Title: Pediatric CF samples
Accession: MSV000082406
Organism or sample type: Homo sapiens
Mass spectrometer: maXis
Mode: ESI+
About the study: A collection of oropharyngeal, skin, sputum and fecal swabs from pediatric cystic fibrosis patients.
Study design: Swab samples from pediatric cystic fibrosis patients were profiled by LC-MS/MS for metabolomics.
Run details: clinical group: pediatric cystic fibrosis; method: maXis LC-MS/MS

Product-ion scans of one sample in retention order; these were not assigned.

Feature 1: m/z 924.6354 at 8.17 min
149.056, 57 | 177.109, 34 | 309.282, 84 | 499.372, 106 | 500.377, 39 | 767.481, 36 | 907.603, 283 | 908.607, 105 | 922.009, 1000 | 923.016, 219

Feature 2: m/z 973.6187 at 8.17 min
132.090, 61 | 133.082, 139 | 151.130, 68 | 178.110, 65 | 307.267, 77 | 365.134, 93 | 557.608, 61 | 952.646, 274 | 953.629, 88 | 973.624, 1000

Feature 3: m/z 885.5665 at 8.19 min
89.054, 52 | 227.128, 42 | 227.195, 47 | 255.227, 57 | 307.251, 50 | 309.280, 45 | 337.095, 46 | 455.161, 48 | 864.586, 93 | 885.571, 1000

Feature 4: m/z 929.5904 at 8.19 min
133.081, 85 | 221.139, 84 | 227.195, 61 | 307.256, 56 | 321.238, 58 | 337.105, 236 | 365.135, 82 | 411.373, 54 | 927.453, 157 | 929.588, 1000

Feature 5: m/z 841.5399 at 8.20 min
89.056, 66 | 133.083, 98 | 177.113, 92 | 221.136, 72 | 255.229, 195 | 281.244, 67 | 307.260, 199 | 309.274, 190 | 533.363, 107 | 841.543, 1000

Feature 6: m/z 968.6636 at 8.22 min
85.096, 111 | 141.158, 140 | 163.071, 174 | 177.111, 123 | 185.186, 144 | 309.284, 156 | 951.635, 1000 | 952.639, 689 | 953.645, 242 | 965.593, 116

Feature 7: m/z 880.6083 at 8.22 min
133.082, 181 | 141.159, 191 | 177.111, 389 | 229.216, 213 | 273.234, 143 | 307.259, 189 | 309.278, 255 | 863.587, 1000 | 864.582, 354 | 865.589, 182

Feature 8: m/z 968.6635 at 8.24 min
85.096, 96 | 133.081, 153 | 229.217, 96 | 255.228, 116 | 273.241, 201 | 283.269, 96 | 591.348, 165 | 951.637, 1000 | 952.653, 380 | 953.634, 176

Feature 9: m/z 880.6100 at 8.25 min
141.161, 349 | 221.133, 182 | 229.213, 227 | 273.243, 456 | 307.265, 379 | 309.278, 210 | 503.299, 205 | 863.588, 1000 | 864.598, 513 | 878.587, 186

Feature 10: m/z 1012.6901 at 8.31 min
89.057, 108 | 177.112, 115 | 273.239, 110 | 307.261, 182 | 309.276, 113 | 995.670, 1000 | 996.672, 344 | 997.672, 188 | 1009.598, 138 | 1010.622, 96

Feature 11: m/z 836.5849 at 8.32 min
133.082, 347 | 177.109, 212 | 184.071, 308 | 229.216, 162 | 307.260, 941 | 308.264, 314 | 309.278, 305 | 495.264, 163 | 819.552, 1000 | 820.552, 345

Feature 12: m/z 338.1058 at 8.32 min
110.096, 48 | 150.086, 116 | 151.090, 37 | 152.102, 129 | 182.121, 26 | 194.079, 90 | 195.086, 241 | 224.126, 1000 | 225.129, 240 | 336.250, 101

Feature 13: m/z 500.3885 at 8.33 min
89.057, 189 | 119.078, 214 | 121.061, 725 | 209.114, 191 | 261.109, 206 | 289.251, 204 | 333.276, 282 | 389.282, 191 | 497.356, 1000 | 498.370, 324

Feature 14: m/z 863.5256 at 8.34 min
133.079, 69 | 221.146, 65 | 275.193, 50 | 281.241, 116 | 307.261, 180 | 308.258, 49 | 309.286, 74 | 792.535, 48 | 861.576, 60 | 863.521, 1000

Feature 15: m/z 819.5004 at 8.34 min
89.054, 118 | 133.082, 114 | 163.140, 71 | 184.070, 333 | 281.246, 119 | 307.261, 236 | 308.267, 87 | 309.275, 169 | 310.278, 82 | 819.493, 1000

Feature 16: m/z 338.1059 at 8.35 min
110.108, 25 | 119.081, 29 | 150.090, 218 | 152.105, 36 | 195.087, 234 | 224.126, 1000 | 225.130, 164 | 226.122, 34 | 250.147, 29 | 336.252, 96

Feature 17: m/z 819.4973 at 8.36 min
133.084, 191 | 184.069, 345 | 281.247, 107 | 283.263, 78 | 307.258, 167 | 308.268, 110 | 309.272, 179 | 310.282, 75 | 365.132, 76 | 819.500, 1000

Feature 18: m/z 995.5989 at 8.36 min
89.056, 74 | 133.085, 139 | 177.110, 97 | 183.087, 79 | 239.155, 107 | 307.263, 324 | 629.256, 84 | 805.599, 72 | 991.583, 71 | 995.607, 1000

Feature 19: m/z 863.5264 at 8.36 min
133.080, 179 | 177.104, 64 | 184.067, 118 | 221.130, 57 | 281.245, 80 | 307.261, 385 | 308.260, 82 | 309.277, 128 | 310.276, 58 | 863.524, 1000

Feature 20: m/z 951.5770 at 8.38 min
89.052, 87 | 133.082, 157 | 177.109, 73 | 307.263, 242 | 308.266, 64 | 309.273, 99 | 315.185, 58 | 454.802, 56 | 495.760, 66 | 951.576, 1000

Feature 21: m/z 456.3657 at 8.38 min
81.067, 660 | 133.082, 708 | 135.111, 952 | 147.115, 883 | 160.116, 697 | 213.161, 1000 | 271.157, 819 | 410.343, 660 | 421.345, 872 | 422.351, 729

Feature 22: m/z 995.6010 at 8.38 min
177.111, 81 | 255.233, 91 | 281.247, 151 | 307.261, 188 | 309.280, 100 | 526.949, 72 | 552.263, 91 | 649.901, 103 | 782.968, 99 | 995.600, 1000

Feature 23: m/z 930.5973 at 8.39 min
121.093, 101 | 133.083, 191 | 281.244, 190 | 307.257, 329 | 309.281, 187 | 327.196, 111 | 337.103, 426 | 615.426, 221 | 909.623, 113 | 930.602, 1000

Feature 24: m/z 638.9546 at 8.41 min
117.087, 87 | 175.130, 112 | 233.168, 109 | 307.259, 116 | 325.195, 1000 | 326.199, 120 | 337.102, 767 | 338.105, 105 | 411.367, 79 | 637.433, 97

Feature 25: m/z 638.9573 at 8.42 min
117.087, 243 | 157.116, 103 | 175.128, 151 | 233.170, 171 | 291.211, 82 | 307.262, 100 | 325.196, 736 | 326.200, 198 | 337.100, 1000 | 338.108, 200

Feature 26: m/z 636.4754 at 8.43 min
117.089, 227 | 133.081, 112 | 175.130, 333 | 233.173, 253 | 303.214, 104 | 307.260, 419 | 325.194, 1000 | 337.103, 981 | 411.368, 160 | 633.443, 115

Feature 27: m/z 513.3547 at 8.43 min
93.065, 519 | 159.113, 877 | 238.137, 601 | 319.183, 519 | 397.270, 1000 | 398.270, 477 | 415.275, 527 | 423.468, 469 | 430.302, 490 | 511.331, 581

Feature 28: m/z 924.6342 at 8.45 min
131.066, 53 | 133.083, 69 | 307.261, 443 | 308.265, 60 | 609.325, 54 | 907.607, 357 | 908.610, 194 | 909.621, 59 | 922.009, 1000 | 923.013, 367

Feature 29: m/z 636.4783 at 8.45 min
117.085, 166 | 175.129, 194 | 186.124, 127 | 233.171, 296 | 291.214, 139 | 307.259, 171 | 325.195, 907 | 337.102, 1000 | 338.108, 234 | 634.430, 102

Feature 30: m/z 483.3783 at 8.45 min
95.080, 93 | 149.124, 93 | 177.107, 124 | 179.054, 83 | 233.075, 93 | 263.238, 83 | 468.272, 86 | 480.346, 89 | 481.351, 132 | 483.378, 1000

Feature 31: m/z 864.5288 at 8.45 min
89.054, 80 | 133.082, 203 | 177.107, 210 | 184.071, 74 | 283.264, 137 | 307.261, 1000 | 308.266, 262 | 309.276, 142 | 523.272, 77 | 864.523, 606

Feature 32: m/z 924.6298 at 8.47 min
87.039, 77 | 177.107, 101 | 307.260, 556 | 308.262, 161 | 601.312, 82 | 907.610, 324 | 908.613, 156 | 909.609, 72 | 922.014, 1000 | 923.015, 251

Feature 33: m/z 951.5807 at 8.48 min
133.082, 245 | 177.109, 115 | 265.159, 89 | 283.263, 247 | 305.242, 97 | 307.261, 1000 | 308.264, 317 | 601.311, 601 | 602.308, 353 | 951.573, 781

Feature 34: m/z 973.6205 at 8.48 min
177.110, 129 | 265.162, 112 | 307.260, 1000 | 308.266, 194 | 309.274, 174 | 319.217, 102 | 601.306, 321 | 602.309, 144 | 615.423, 133 | 973.613, 586

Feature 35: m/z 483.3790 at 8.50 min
123.114, 83 | 138.086, 61 | 215.180, 56 | 241.126, 50 | 337.101, 69 | 363.228, 54 | 481.275, 190 | 481.306, 107 | 481.363, 64 | 483.380, 1000

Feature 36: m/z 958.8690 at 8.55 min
133.080, 107 | 177.110, 80 | 307.260, 1000 | 308.267, 239 | 331.176, 47 | 333.277, 61 | 483.384, 76 | 499.370, 121 | 601.313, 313 | 602.308, 105

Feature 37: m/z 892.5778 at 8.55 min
133.083, 160 | 177.108, 99 | 221.132, 51 | 283.260, 43 | 307.260, 1000 | 308.263, 211 | 363.236, 52 | 439.339, 51 | 601.310, 58 | 877.594, 70

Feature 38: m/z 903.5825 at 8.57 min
133.081, 82 | 177.107, 45 | 263.226, 54 | 307.261, 1000 | 308.265, 146 | 309.273, 56 | 351.288, 74 | 601.310, 343 | 602.331, 75 | 903.591, 50

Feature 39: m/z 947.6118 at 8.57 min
133.083, 71 | 221.134, 131 | 307.261, 1000 | 308.262, 311 | 483.381, 190 | 484.383, 108 | 601.311, 925 | 602.311, 517 | 603.324, 138 | 944.613, 76

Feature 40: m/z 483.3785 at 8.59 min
97.095, 134 | 137.022, 82 | 143.009, 87 | 149.136, 82 | 175.145, 121 | 301.287, 86 | 481.270, 368 | 481.332, 93 | 481.367, 107 | 483.377, 1000

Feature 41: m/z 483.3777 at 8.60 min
95.082, 95 | 109.065, 81 | 121.097, 88 | 147.114, 123 | 153.944, 91 | 159.115, 126 | 466.375, 104 | 480.253, 97 | 481.369, 88 | 483.379, 1000

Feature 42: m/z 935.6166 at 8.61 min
117.083, 83 | 133.082, 70 | 177.108, 106 | 221.138, 72 | 307.260, 1000 | 308.265, 328 | 483.368, 109 | 921.633, 163 | 932.577, 73 | 935.624, 75

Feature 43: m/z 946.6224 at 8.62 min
133.083, 125 | 307.262, 1000 | 308.264, 170 | 439.328, 83 | 483.383, 264 | 484.379, 101 | 601.310, 526 | 602.316, 173 | 603.323, 111 | 943.615, 128

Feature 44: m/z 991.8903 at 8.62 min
133.081, 102 | 177.116, 80 | 210.119, 60 | 265.154, 50 | 286.689, 68 | 307.262, 1000 | 308.262, 105 | 483.375, 94 | 499.399, 52 | 988.646, 103

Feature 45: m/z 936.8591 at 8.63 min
133.083, 132 | 175.094, 54 | 177.109, 142 | 221.133, 52 | 307.260, 1000 | 308.264, 298 | 309.271, 65 | 351.288, 57 | 483.376, 107 | 921.628, 103

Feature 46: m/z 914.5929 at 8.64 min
89.056, 66 | 133.083, 180 | 177.109, 82 | 265.164, 59 | 307.261, 1000 | 308.264, 362 | 327.194, 42 | 601.307, 409 | 602.311, 124 | 914.603, 55

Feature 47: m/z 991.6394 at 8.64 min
133.081, 114 | 221.137, 98 | 307.263, 1000 | 308.265, 167 | 309.275, 168 | 483.376, 136 | 529.348, 104 | 987.637, 101 | 988.646, 221 | 989.634, 162

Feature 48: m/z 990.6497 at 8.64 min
133.081, 219 | 177.120, 140 | 219.119, 124 | 307.262, 1000 | 308.265, 284 | 309.273, 212 | 513.358, 131 | 987.648, 425 | 988.633, 445 | 990.658, 126

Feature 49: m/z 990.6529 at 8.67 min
167.141, 96 | 177.110, 104 | 305.247, 109 | 307.262, 1000 | 308.265, 113 | 309.271, 134 | 351.284, 123 | 987.634, 243 | 988.640, 109 | 988.677, 137

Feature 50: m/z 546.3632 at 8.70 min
177.053, 239 | 179.068, 325 | 205.047, 155 | 207.062, 287 | 223.057, 700 | 251.052, 1000 | 269.064, 340 | 279.120, 182 | 325.121, 153 | 337.104, 170

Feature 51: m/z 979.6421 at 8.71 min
133.083, 141 | 177.110, 126 | 305.242, 127 | 307.262, 1000 | 308.272, 120 | 337.098, 88 | 546.348, 86 | 551.320, 345 | 965.669, 173 | 966.643, 114

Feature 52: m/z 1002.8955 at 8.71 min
177.109, 95 | 283.168, 77 | 307.261, 1000 | 308.265, 123 | 312.287, 80 | 483.370, 123 | 551.311, 307 | 625.311, 83 | 631.908, 78 | 999.502, 81

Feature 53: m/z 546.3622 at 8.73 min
177.052, 355 | 179.068, 210 | 205.048, 122 | 207.061, 226 | 223.058, 738 | 241.069, 181 | 251.053, 1000 | 252.056, 131 | 269.064, 383 | 325.130, 113

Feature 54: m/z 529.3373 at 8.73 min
177.052, 511 | 179.070, 312 | 195.064, 196 | 205.045, 216 | 207.066, 245 | 223.057, 1000 | 241.070, 165 | 251.052, 758 | 252.056, 181 | 269.063, 163

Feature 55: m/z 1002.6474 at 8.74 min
89.053, 124 | 307.261, 1000 | 308.267, 361 | 351.289, 137 | 353.217, 161 | 455.792, 120 | 475.326, 204 | 513.353, 258 | 551.320, 377 | 552.317, 232

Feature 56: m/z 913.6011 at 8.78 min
133.082, 154 | 159.099, 67 | 173.129, 75 | 177.108, 222 | 305.244, 179 | 307.260, 1000 | 308.265, 194 | 309.278, 253 | 333.273, 83 | 351.284, 88

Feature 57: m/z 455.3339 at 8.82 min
111.078, 76 | 119.082, 82 | 145.095, 142 | 146.098, 106 | 193.123, 80 | 407.321, 77 | 437.337, 153 | 452.329, 94 | 453.333, 128 | 455.333, 1000

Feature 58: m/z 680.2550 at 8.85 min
133.081, 51 | 177.108, 63 | 307.262, 81 | 309.275, 133 | 337.102, 498 | 338.105, 103 | 365.135, 1000 | 366.139, 220 | 367.135, 27 | 537.487, 29

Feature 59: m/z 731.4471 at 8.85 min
133.082, 72 | 177.111, 29 | 184.070, 1000 | 185.072, 34 | 283.261, 35 | 305.246, 38 | 307.262, 192 | 309.276, 98 | 337.273, 40 | 731.443, 146

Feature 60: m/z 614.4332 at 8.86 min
277.140, 85 | 307.258, 273 | 309.274, 142 | 337.105, 235 | 365.125, 85 | 599.432, 272 | 611.407, 125 | 612.418, 92 | 612.576, 269 | 614.433, 1000

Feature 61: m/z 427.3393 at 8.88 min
95.082, 100 | 121.098, 89 | 148.110, 124 | 159.111, 151 | 166.119, 106 | 176.103, 77 | 181.091, 99 | 185.132, 91 | 194.120, 93 | 427.338, 1000

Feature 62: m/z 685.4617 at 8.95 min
109.098, 56 | 133.084, 109 | 177.112, 86 | 191.178, 47 | 305.247, 46 | 307.261, 180 | 309.277, 198 | 337.268, 54 | 391.243, 52 | 685.461, 1000

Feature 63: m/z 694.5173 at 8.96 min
117.087, 479 | 133.082, 625 | 175.129, 857 | 177.108, 456 | 233.173, 621 | 291.213, 276 | 305.245, 463 | 307.262, 1000 | 309.276, 838 | 337.105, 531

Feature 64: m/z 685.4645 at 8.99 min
177.113, 77 | 229.138, 77 | 307.262, 73 | 309.276, 130 | 335.212, 99 | 337.279, 89 | 391.242, 72 | 491.372, 99 | 683.448, 92 | 685.463, 1000

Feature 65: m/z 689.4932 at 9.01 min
133.085, 83 | 184.070, 222 | 307.262, 109 | 309.276, 142 | 337.102, 81 | 353.228, 82 | 686.460, 233 | 687.417, 434 | 687.474, 245 | 689.493, 1000

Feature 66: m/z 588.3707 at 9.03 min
165.016, 162 | 190.993, 267 | 209.006, 509 | 227.013, 98 | 236.999, 1000 | 237.999, 113 | 255.010, 752 | 311.073, 224 | 585.477, 90 | 586.407, 95

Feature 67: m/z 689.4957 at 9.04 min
184.071, 311 | 227.121, 195 | 305.240, 221 | 307.262, 304 | 309.278, 362 | 337.099, 271 | 686.456, 345 | 687.421, 796 | 687.487, 688 | 689.494, 1000

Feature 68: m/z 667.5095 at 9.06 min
133.079, 122 | 283.259, 111 | 307.258, 143 | 309.273, 167 | 325.201, 149 | 365.134, 538 | 393.205, 135 | 665.430, 701 | 665.502, 150 | 667.508, 1000

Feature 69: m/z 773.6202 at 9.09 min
133.083, 94 | 177.107, 54 | 184.070, 1000 | 305.245, 117 | 307.262, 211 | 309.274, 140 | 337.102, 62 | 770.603, 161 | 771.609, 106 | 773.618, 96

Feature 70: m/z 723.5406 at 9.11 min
117.086, 805 | 175.129, 739 | 184.071, 717 | 233.170, 626 | 283.260, 585 | 307.260, 817 | 309.274, 1000 | 365.138, 410 | 389.247, 415 | 721.375, 759

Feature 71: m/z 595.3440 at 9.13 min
107.083, 24 | 113.094, 22 | 199.128, 29 | 257.022, 25 | 465.202, 37 | 493.271, 29 | 539.285, 103 | 540.282, 44 | 593.327, 26 | 595.344, 1000

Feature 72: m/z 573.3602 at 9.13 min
139.034, 186 | 165.016, 215 | 171.023, 142 | 211.021, 219 | 239.017, 160 | 257.027, 1000 | 258.029, 125 | 337.106, 302 | 365.137, 173 | 571.353, 182

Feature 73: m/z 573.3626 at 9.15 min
165.017, 121 | 171.028, 231 | 183.029, 238 | 211.025, 128 | 239.019, 132 | 243.012, 147 | 257.028, 1000 | 258.031, 136 | 337.101, 198 | 365.135, 158

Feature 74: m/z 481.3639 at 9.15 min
81.058, 98 | 102.062, 88 | 157.092, 94 | 173.998, 94 | 195.092, 97 | 255.208, 96 | 337.098, 189 | 388.331, 94 | 407.265, 131 | 481.358, 1000

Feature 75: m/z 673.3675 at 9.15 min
133.081, 71 | 221.136, 82 | 283.260, 93 | 309.277, 86 | 365.132, 168 | 367.139, 87 | 393.211, 73 | 407.199, 434 | 671.463, 117 | 673.366, 1000

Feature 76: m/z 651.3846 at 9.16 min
207.004, 29 | 232.987, 43 | 278.987, 253 | 296.996, 38 | 335.051, 82 | 337.102, 1000 | 338.106, 232 | 465.189, 29 | 649.419, 27 | 649.505, 26

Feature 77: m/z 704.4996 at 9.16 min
309.277, 149 | 337.102, 121 | 339.288, 310 | 365.133, 630 | 540.460, 470 | 541.461, 174 | 542.438, 1000 | 543.444, 265 | 701.439, 113 | 702.483, 111

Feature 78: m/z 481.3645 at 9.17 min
120.087, 71 | 147.111, 66 | 205.194, 63 | 209.118, 68 | 341.241, 86 | 361.177, 85 | 382.352, 76 | 427.357, 73 | 467.372, 79 | 481.362, 1000

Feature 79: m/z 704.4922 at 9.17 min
117.087, 124 | 309.277, 110 | 339.291, 228 | 365.133, 567 | 377.325, 139 | 540.461, 492 | 541.464, 243 | 542.439, 1000 | 543.442, 398 | 701.433, 174

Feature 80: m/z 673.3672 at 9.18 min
133.085, 92 | 251.123, 116 | 279.118, 167 | 407.203, 408 | 408.203, 94 | 487.161, 79 | 543.227, 121 | 617.306, 133 | 671.451, 76 | 673.368, 1000

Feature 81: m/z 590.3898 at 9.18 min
199.133, 196 | 209.006, 820 | 211.014, 108 | 237.000, 604 | 239.014, 156 | 255.012, 536 | 257.030, 1000 | 258.030, 190 | 265.065, 117 | 537.260, 157

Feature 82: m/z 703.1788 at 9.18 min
184.070, 236 | 307.260, 382 | 339.285, 411 | 340.294, 192 | 365.136, 269 | 540.459, 501 | 541.463, 296 | 542.443, 1000 | 543.441, 314 | 701.459, 204

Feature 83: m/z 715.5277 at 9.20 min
117.088, 945 | 133.082, 714 | 177.108, 735 | 227.119, 650 | 309.276, 555 | 397.223, 1000 | 415.224, 641 | 556.454, 607 | 575.498, 590 | 715.536, 566

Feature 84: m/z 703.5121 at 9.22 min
307.261, 265 | 309.275, 319 | 337.102, 310 | 339.289, 596 | 365.133, 1000 | 377.326, 292 | 540.459, 692 | 541.462, 289 | 542.443, 394 | 701.431, 410

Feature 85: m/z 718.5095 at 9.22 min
184.071, 758 | 233.177, 148 | 283.263, 127 | 305.249, 127 | 309.276, 328 | 310.282, 188 | 337.100, 133 | 556.454, 1000 | 557.458, 263 | 701.486, 211

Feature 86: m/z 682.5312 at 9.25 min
169.010, 73 | 271.081, 86 | 337.100, 414 | 338.106, 207 | 365.134, 1000 | 366.138, 397 | 538.491, 88 | 679.401, 889 | 679.508, 78 | 680.403, 542

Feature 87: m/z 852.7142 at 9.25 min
177.106, 131 | 184.068, 220 | 283.259, 1000 | 284.264, 188 | 309.277, 203 | 310.279, 103 | 782.567, 296 | 783.565, 114 | 807.996, 95 | 852.717, 219

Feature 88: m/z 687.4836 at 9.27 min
197.005, 341 | 198.015, 191 | 215.013, 186 | 255.233, 284 | 283.259, 182 | 309.276, 200 | 479.261, 227 | 684.456, 190 | 685.461, 393 | 687.480, 1000

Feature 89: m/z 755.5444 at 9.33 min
117.087, 215 | 184.070, 1000 | 233.171, 144 | 283.262, 167 | 337.274, 125 | 542.487, 141 | 560.503, 384 | 561.499, 182 | 722.555, 196 | 753.548, 148

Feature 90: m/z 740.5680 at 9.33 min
133.082, 184 | 177.113, 177 | 184.070, 1000 | 243.208, 156 | 260.233, 348 | 283.264, 166 | 306.274, 156 | 309.276, 129 | 311.290, 419 | 560.494, 174

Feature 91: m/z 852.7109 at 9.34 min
111.113, 123 | 184.070, 207 | 283.261, 1000 | 284.259, 161 | 305.238, 125 | 309.279, 164 | 310.285, 167 | 782.568, 186 | 783.571, 127 | 852.702, 164

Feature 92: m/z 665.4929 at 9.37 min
133.085, 117 | 143.108, 190 | 226.078, 120 | 325.192, 268 | 353.230, 172 | 365.138, 276 | 409.244, 128 | 663.484, 179 | 663.535, 128 | 665.496, 1000

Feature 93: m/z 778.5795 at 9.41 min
157.119, 96 | 184.069, 1000 | 283.261, 467 | 307.260, 156 | 309.283, 203 | 337.099, 196 | 463.299, 117 | 599.514, 94 | 723.487, 94 | 776.570, 113

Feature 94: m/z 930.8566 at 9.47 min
177.110, 208 | 281.246, 126 | 283.264, 1000 | 284.264, 167 | 307.262, 590 | 308.265, 195 | 309.272, 167 | 927.710, 156 | 928.713, 307 | 930.857, 134

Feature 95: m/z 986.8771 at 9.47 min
133.081, 166 | 161.118, 205 | 281.252, 138 | 283.262, 946 | 284.260, 154 | 307.260, 1000 | 308.259, 134 | 309.272, 146 | 416.350, 140 | 493.313, 155

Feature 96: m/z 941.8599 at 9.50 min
168.107, 90 | 283.259, 791 | 284.265, 96 | 307.263, 1000 | 308.266, 189 | 309.281, 125 | 310.273, 80 | 901.814, 78 | 939.613, 80 | 939.680, 113

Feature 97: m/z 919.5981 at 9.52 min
133.077, 162 | 177.115, 129 | 283.261, 700 | 284.264, 142 | 307.261, 1000 | 308.264, 225 | 309.275, 564 | 310.278, 161 | 415.338, 159 | 783.567, 198

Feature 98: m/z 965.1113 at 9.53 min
117.087, 163 | 133.084, 186 | 221.139, 253 | 283.256, 501 | 287.186, 152 | 307.260, 1000 | 309.277, 698 | 310.279, 166 | 439.339, 258 | 965.118, 181

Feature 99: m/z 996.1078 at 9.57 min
133.083, 237 | 177.105, 145 | 282.183, 121 | 283.260, 344 | 307.262, 1000 | 309.275, 758 | 310.278, 217 | 992.751, 142 | 994.140, 136 | 996.111, 148

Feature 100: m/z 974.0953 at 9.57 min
177.106, 131 | 283.265, 386 | 307.261, 1000 | 308.259, 151 | 309.276, 859 | 310.277, 157 | 549.372, 144 | 971.609, 133 | 971.740, 271 | 974.099, 117
